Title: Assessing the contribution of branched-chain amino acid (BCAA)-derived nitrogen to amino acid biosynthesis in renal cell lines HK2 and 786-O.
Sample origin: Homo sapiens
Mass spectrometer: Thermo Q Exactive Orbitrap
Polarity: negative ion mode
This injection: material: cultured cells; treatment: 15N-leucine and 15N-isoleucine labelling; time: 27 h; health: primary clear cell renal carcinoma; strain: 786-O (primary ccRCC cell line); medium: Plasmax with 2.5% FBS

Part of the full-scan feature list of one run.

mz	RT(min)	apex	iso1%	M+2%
208.028	6.30	6.2e4	-	-
132.873	6.30	5.4e4	-	-
130.957	6.33	6.6e5	-	-
206.066	6.33	2.7e5	-	-
76.959	6.33	7.5e4	-	-
160.841	6.33	7.3e4	-	-
192.087	6.35	3.3e5	-	-
169.036	6.35	1.1e5	-	-
236.104	6.35	5.6e4	-	-
329.152	6.37	4.3e5	-	-
126.905	6.37	3.3e5	-	-
152.871	6.37	3.3e5	-	-
99.925	6.37	2.2e5	-	-
242.103	6.37	1.6e5	-	-
145.028	6.37	6.0e4	-	-
178.842	6.37	5.7e4	-	-
154.868	6.39	2.4e5	-	-
170.082	6.39	9.9e4	-	-
161.045	6.39	8.7e4	-	-
328.756	6.41	2.5e5	-	-
132.900	6.41	2.1e5	-	-
386.714	6.41	1.8e5	-	-
324.761	6.41	1.4e5	-	-
157.050	6.41	8.7e4	-	-
382.720	6.41	8.4e4	-	-
156.865	6.41	6.2e4	-	-
293.175	6.43	6.5e5	22	-
96.977	6.43	1.8e5	-	-
384.717	6.43	1.6e5	-	-
228.027	6.43	1.1e5	-	-
156.066	6.43	9.4e4	-	-
238.108	6.43	8.5e4	-	-
201.076	6.43	8.2e4	-	-
187.097	6.45	3.4e5	-	-
112.017	6.45	1.8e5	-	-
204.087	6.45	1.2e5	-	-
233.102	6.45	8.5e4	-	-
174.828	6.45	8.2e4	-	-
307.165	6.45	7.5e4	-	-
100.971	6.45	6.3e4	-	-
142.923	6.45	5.4e4	-	-
192.051	6.47	7.6e5	-	-
96.922	6.47	5.3e5	-	-
444.672	6.47	1.8e5	-	-
260.128	6.47	1.0e5	-	-
208.963	6.47	8.7e4	-	-
120.066	6.47	7.9e4	-	-
326.758	6.49	2.8e5	-	-
208.923	6.49	1.9e5	-	-
330.753	6.49	1.2e5	-	-
500.634	6.49	9.4e4	-	-
226.108	6.49	9.3e4	-	-
208.901	6.49	7.0e4	-	-
271.897	6.49	5.4e4	-	-
268.900	6.51	5.8e5	-	-
239.003	6.51	1.7e5	-	-
251.018	6.51	1.2e5	-	-
506.625	6.51	9.5e4	-	-
316.980	6.51	9.1e4	-	-
210.920	6.51	7.9e4	-	-
564.583	6.51	7.8e4	-	-
197.033	6.51	7.4e4	-	-
618.547	6.51	6.3e4	-	-
224.069	6.51	5.8e4	-	-
111.020	6.53	8.0e5	-	-
212.928	6.53	6.7e5	-	-
233.923	6.53	3.6e5	-	-
183.015	6.53	2.6e5	-	-
173.957	6.53	2.3e5	-	-
502.631	6.53	1.9e5	-	-
236.927	6.53	1.8e5	-	-
379.908	6.53	1.8e5	-	-
150.032	6.53	1.6e5	-	-
442.676	6.53	1.2e5	-	-
442.866	6.53	1.2e5	-	-
558.592	6.53	8.4e4	-	-
620.545	6.53	8.1e4	-	-
162.838	6.53	7.6e4	-	-
108.937	6.53	6.2e4	-	-
397.197	6.53	5.7e4	-	-
270.797	6.55	5.1e5	-	-
266.803	6.55	3.9e5	-	-
390.885	6.55	3.8e5	35	48
335.901	6.55	3.8e5	-	-
414.875	6.55	3.4e5	23	16
270.897	6.55	2.9e5	-	-
380.904	6.55	2.9e5	27	-
290.905	6.55	2.9e5	-	-
112.017	6.55	2.0e5	-	-
504.628	6.55	1.6e5	-	-
346.878	6.55	1.6e5	-	-
562.586	6.55	1.5e5	-	-
518.848	6.55	1.5e5	42	32
174.954	6.55	1.3e5	-	-
446.670	6.55	1.3e5	-	-
388.711	6.55	1.2e5	-	-
389.888	6.55	1.1e5	-	-
136.877	6.55	9.2e4	-	-
318.060	6.55	7.3e4	-	-
152.029	6.55	6.6e4	-	-
